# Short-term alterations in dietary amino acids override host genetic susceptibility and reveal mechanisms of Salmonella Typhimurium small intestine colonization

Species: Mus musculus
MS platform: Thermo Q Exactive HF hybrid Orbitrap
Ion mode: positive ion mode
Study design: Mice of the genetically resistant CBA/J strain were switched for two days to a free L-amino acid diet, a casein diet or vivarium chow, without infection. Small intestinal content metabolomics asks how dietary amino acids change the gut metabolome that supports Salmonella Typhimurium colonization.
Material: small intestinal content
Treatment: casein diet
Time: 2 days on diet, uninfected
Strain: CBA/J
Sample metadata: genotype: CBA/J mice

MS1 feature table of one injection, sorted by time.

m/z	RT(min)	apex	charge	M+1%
169.046	10.54	1.2e6	1	6
111.009	10.54	1.2e6	1	7
118.086	10.54	8.8e5	-	-
82.014	10.54	4.0e5	-	-
241.999	10.54	3.9e5	1	22
128.019	10.54	2.6e6	1	12
155.030	10.54	1.7e6	1	5
114.004	10.54	1.1e6	1	14
82.538	10.54	6.3e5	-	-
555.798	10.54	5.4e5	2	58
152.036	10.55	1.8e6	1	10
309.141	10.55	3.2e5	-	-
223.989	10.55	6.0e5	-	-
259.171	10.55	3.3e5	-	-
445.115	10.56	4.6e5	-	-
535.261	10.56	3.2e5	-	-
77.290	10.58	1.2e6	-	-
552.287	10.58	4.8e5	-	-
446.224	10.58	4.3e5	-	-
309.175	10.59	1.4e6	1	13
118.086	10.59	8.6e5	-	-
309.154	10.61	1.5e6	-	-
868.375	10.61	4.8e5	1	26
310.163	10.62	1.7e6	-	-
312.173	10.62	4.2e5	-	-
639.293	10.62	7.4e5	-	-
292.158	10.63	4.5e5	-	-
381.224	10.64	7.4e5	-	-
347.121	10.64	3.6e5	1	18
291.155	10.64	3.6e6	-	-
77.290	10.64	1.5e6	-	-
867.874	10.64	6.3e5	1	34
274.148	10.64	3.9e5	-	-
225.123	10.65	5.7e5	-	-
311.169	10.65	2.7e6	-	-
310.163	10.65	1.6e6	-	-
307.793	10.66	4.0e5	-	-
273.144	10.66	2.6e6	-	-
246.133	10.66	8.7e5	-	-
310.547	10.66	4.1e5	-	-
